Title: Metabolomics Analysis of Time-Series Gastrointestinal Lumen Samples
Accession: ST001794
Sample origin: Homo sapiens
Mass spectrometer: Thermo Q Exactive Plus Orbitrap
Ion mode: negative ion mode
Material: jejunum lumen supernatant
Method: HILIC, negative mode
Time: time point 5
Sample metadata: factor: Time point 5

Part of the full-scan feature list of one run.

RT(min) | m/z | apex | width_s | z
10.29 | 133.041 | 1.3e5 | 2 | 1
10.30 | 133.007 | 1.1e5 | 3 | -
10.31 | 369.066 | 4.5e5 | 2 | 1
10.31 | 71.012 | 2.0e5 | 5 | -
10.31 | 134.016 | 7.0e5 | 4 | -
10.31 | 133.040 | 1.3e5 | 3 | 1
10.31 | 133.007 | 1.3e5 | 4 | -
10.32 | 89.023 | 5.1e5 | 1 | -
10.32 | 132.984 | 1.3e5 | 2 | -
10.33 | 96.959 | 1.9e5 | 6 | -
10.34 | 89.023 | 5.7e5 | 7 | -
10.34 | 161.044 | 3.9e5 | 2 | -
10.34 | 146.937 | 2.6e5 | 45 | -
10.34 | 75.007 | 1.5e5 | 6 | -
10.34 | 87.007 | 1.4e5 | 15 | -
10.35 | 135.017 | 1.8e5 | 10 | -
10.35 | 383.118 | 1.4e5 | 11 | -
10.36 | 71.012 | 1.9e5 | 2 | -
10.36 | 135.047 | 1.3e5 | 1 | -
10.36 | 113.023 | 1.2e5 | 9 | -
10.36 | 101.023 | 2.5e5 | 4 | -
10.36 | 135.028 | 3.1e5 | 5 | -
10.36 | 78.957 | 9.4e4 | 6 | -
10.37 | 134.016 | 7.3e5 | 5 | -
10.37 | 101.023 | 2.3e5 | 1 | -
10.37 | 146.937 | 3.0e5 | 2 | 1
10.37 | 166.042 | 1.4e5 | 26 | -
10.37 | 133.041 | 1.3e5 | 4 | -
10.38 | 135.017 | 1.7e5 | 3 | -
10.39 | 191.018 | 4.8e5 | 11 | -
10.39 | 289.017 | 1.1e5 | 8 | 1
10.40 | 96.968 | 2.3e5 | 3 | -
10.40 | 135.047 | 1.2e5 | 2 | -
10.40 | 102.947 | 1.1e5 | 9 | -
10.40 | 133.008 | 1.2e5 | 3 | -
10.40 | 132.984 | 1.1e5 | 3 | -
10.41 | 134.016 | 5.0e5 | 2 | -
10.41 | 101.023 | 2.2e5 | 3 | -
10.42 | 161.044 | 3.5e5 | 3 | -
10.42 | 215.032 | 9.7e4 | 23 | -
10.43 | 134.016 | 2.5e5 | 12 | -
10.46 | 346.924 | 8.9e4 | 19 | 1
10.46 | 178.948 | 1.5e5 | 19 | -
10.47 | 112.984 | 3.8e5 | 10 | 1
10.47 | 101.023 | 2.2e5 | 1 | -
10.48 | 146.960 | 2.8e5 | 20 | -
10.48 | 304.913 | 4.2e5 | 16 | -
10.48 | 242.943 | 1.1e5 | 71 | -
10.48 | 434.871 | 9.4e4 | 11 | -
10.49 | 128.876 | 9.5e4 | 5 | -
10.49 | 161.044 | 3.7e5 | 3 | -
10.49 | 259.043 | 1.1e5 | 45 | -
10.50 | 132.866 | 2.6e5 | 3 | -
10.50 | 126.879 | 1.5e5 | 5 | -
10.52 | 216.965 | 2.1e5 | 35 | -
10.52 | 126.879 | 1.3e5 | 2 | -
10.53 | 89.023 | 4.0e5 | 1 | -
10.53 | 115.002 | 2.2e5 | 4 | -
10.54 | 146.937 | 3.9e5 | 10 | -
10.55 | 112.984 | 3.7e5 | 4 | -
10.56 | 115.002 | 2.1e5 | 2 | -
10.58 | 87.007 | 9.9e4 | 2 | -
10.59 | 115.002 | 2.2e5 | 1 | -
10.60 | 146.937 | 4.2e5 | 3 | -
10.61 | 101.023 | 1.9e5 | 2 | -
10.61 | 160.841 | 3.0e5 | 9 | -
10.61 | 126.879 | 1.8e5 | 10 | 1
10.62 | 101.023 | 2.0e5 | 1 | -
10.63 | 101.023 | 2.2e5 | 1 | 1
10.63 | 115.002 | 2.1e5 | 2 | -
10.63 | 89.023 | 3.7e5 | 2 | -
10.63 | 161.044 | 3.5e5 | 1 | -
10.63 | 160.841 | 2.9e5 | 1 | -
10.64 | 112.984 | 3.7e5 | 2 | -
10.65 | 102.947 | 1.6e5 | 8 | -
10.65 | 161.044 | 3.3e5 | 3 | -
10.66 | 112.984 | 3.5e5 | 2 | -
10.66 | 115.002 | 2.3e5 | 5 | -
10.69 | 96.968 | 1.6e5 | 2 | -
10.70 | 160.841 | 2.8e5 | 4 | -
10.70 | 112.984 | 3.6e5 | 1 | -
10.70 | 101.023 | 1.9e5 | 2 | -
10.70 | 102.947 | 1.8e5 | 3 | -
10.72 | 71.012 | 9.0e4 | 56 | -
10.72 | 161.044 | 3.4e5 | 5 | -
10.72 | 113.023 | 1.1e5 | 18 | -
10.73 | 96.968 | 1.5e5 | 2 | -
10.74 | 112.984 | 3.8e5 | 1 | -
10.74 | 209.029 | 1.9e5 | 54 | -
10.75 | 128.876 | 9.0e4 | 5 | -
10.76 | 135.028 | 1.6e5 | 7 | -
10.76 | 87.007 | 1.0e5 | 4 | -
10.77 | 134.016 | 1.5e5 | 27 | -
10.77 | 320.885 | 1.3e5 | 91 | -
10.78 | 161.044 | 3.3e5 | 3 | -
10.79 | 96.968 | 1.8e5 | 1 | -
10.81 | 115.002 | 2.2e5 | 14 | -
10.81 | 128.876 | 9.4e4 | 3 | -
10.81 | 135.028 | 1.4e5 | 4 | -
10.82 | 102.947 | 1.7e5 | 2 | -
10.82 | 87.007 | 9.8e4 | 4 | -
10.83 | 158.977 | 1.2e5 | 27 | -
10.84 | 112.984 | 3.8e5 | 1 | -
10.85 | 75.007 | 1.1e5 | 2 | -
10.85 | 112.984 | 4.0e5 | 1 | -
10.85 | 102.947 | 1.9e5 | 3 | -
10.86 | 128.876 | 9.5e4 | 2 | -
10.86 | 101.023 | 1.8e5 | 1 | -
10.88 | 135.028 | 1.3e5 | 1 | -
10.88 | 75.007 | 1.2e5 | 3 | -
10.91 | 112.984 | 3.8e5 | 2 | -
10.93 | 87.007 | 1.0e5 | 4 | -
10.93 | 128.877 | 9.6e4 | 5 | -
10.93 | 161.044 | 3.3e5 | 7 | -
10.94 | 112.984 | 3.8e5 | 3 | -
10.94 | 161.044 | 3.2e5 | 3 | -
10.95 | 132.866 | 2.7e5 | 1 | -
10.95 | 102.947 | 2.0e5 | 2 | -
10.95 | 101.023 | 1.7e5 | 2 | -
10.95 | 75.007 | 1.2e5 | 1 | -
10.95 | 113.023 | 9.8e4 | 3 | -
10.97 | 132.866 | 2.6e5 | 1 | -
10.98 | 102.947 | 2.0e5 | 2 | -
10.99 | 96.968 | 1.7e5 | 3 | -
10.99 | 135.028 | 1.2e5 | 12 | -
11.00 | 112.984 | 3.9e5 | 2 | -
11.01 | 161.044 | 3.1e5 | 3 | -
11.01 | 102.947 | 2.0e5 | 2 | -
11.04 | 112.984 | 4.0e5 | 1 | -
11.04 | 115.002 | 2.0e5 | 6 | -
11.04 | 75.007 | 1.2e5 | 6 | -
11.04 | 161.044 | 3.1e5 | 7 | -
11.05 | 96.968 | 1.7e5 | 4 | -
11.05 | 112.984 | 4.1e5 | 5 | -
11.07 | 89.023 | 3.5e5 | 1 | -
11.08 | 89.023 | 3.5e5 | 1 | -
11.08 | 102.947 | 2.1e5 | 4 | -
11.08 | 134.016 | 1.2e5 | 5 | -
11.08 | 146.937 | 5.9e5 | 30 | -
11.10 | 102.947 | 2.1e5 | 2 | -
11.10 | 75.007 | 1.2e5 | 5 | -
11.12 | 102.947 | 2.1e5 | 3 | -
11.14 | 353.072 | 1.2e5 | 43 | 1
11.14 | 146.937 | 5.8e5 | 3 | -
11.14 | 112.984 | 4.1e5 | 3 | -
11.14 | 132.866 | 2.9e5 | 2 | -
11.15 | 160.841 | 5.8e5 | 8 | -
11.15 | 89.023 | 3.7e5 | 11 | -
11.15 | 115.002 | 1.7e5 | 5 | -
11.15 | 87.007 | 9.8e4 | 8 | -
11.17 | 102.947 | 2.2e5 | 1 | -
11.18 | 101.023 | 1.7e5 | 4 | -
11.19 | 161.044 | 2.9e5 | 3 | -
11.19 | 101.023 | 1.6e5 | 2 | -
11.20 | 134.016 | 1.2e5 | 10 | -
11.20 | 112.984 | 4.2e5 | 2 | -
11.20 | 102.947 | 2.2e5 | 2 | -
11.22 | 161.044 | 2.9e5 | 3 | -
11.22 | 75.007 | 1.1e5 | 6 | -
11.22 | 128.876 | 1.0e5 | 16 | -
11.23 | 115.002 | 1.5e5 | 7 | -
11.23 | 132.866 | 3.4e5 | 3 | -
11.23 | 154.973 | 1.2e5 | 18 | -
11.27 | 154.973 | 1.3e5 | 1 | -
11.29 | 132.866 | 3.1e5 | 2 | -
11.29 | 161.044 | 2.8e5 | 2 | -
11.29 | 102.947 | 2.4e5 | 3 | -
11.29 | 96.968 | 1.6e5 | 3 | -
11.30 | 160.841 | 5.7e5 | 4 | -
11.30 | 89.023 | 3.5e5 | 1 | -
11.30 | 132.866 | 3.2e5 | 4 | -
11.30 | 168.835 | 1.5e5 | 53 | -
11.31 | 170.869 | 2.0e5 | 166 | -
11.33 | 154.973 | 1.6e5 | 3 | -
11.33 | 112.984 | 4.1e5 | 6 | -
11.33 | 115.002 | 1.2e5 | 1 | -
11.33 | 89.023 | 3.6e5 | 5 | -
11.33 | 161.044 | 2.9e5 | 1 | -
11.35 | 161.044 | 2.8e5 | 2 | -
11.35 | 146.937 | 6.5e5 | 12 | -
11.35 | 112.984 | 3.9e5 | 1 | -
11.35 | 102.947 | 2.4e5 | 3 | -
11.36 | 75.007 | 1.0e5 | 6 | -
11.38 | 160.841 | 6.2e5 | 4 | -
11.38 | 161.044 | 3.0e5 | 5 | -
11.38 | 154.973 | 1.8e5 | 3 | -
11.38 | 172.829 | 1.2e5 | 71 | -
11.39 | 96.968 | 1.6e5 | 12 | -
11.39 | 172.866 | 1.4e5 | 165 | -
11.41 | 126.879 | 1.7e5 | 17 | -
11.42 | 160.841 | 5.9e5 | 4 | -
11.43 | 132.866 | 3.5e5 | 5 | -
11.43 | 154.973 | 2.2e5 | 3 | -
11.43 | 75.007 | 1.1e5 | 2 | -
11.44 | 75.007 | 1.1e5 | 2 | -
11.45 | 102.947 | 2.4e5 | 3 | -
11.47 | 89.023 | 3.5e5 | 7 | -
11.48 | 154.973 | 2.5e5 | 3 | -
11.49 | 160.841 | 6.7e5 | 12 | -
11.49 | 112.984 | 4.0e5 | 3 | -
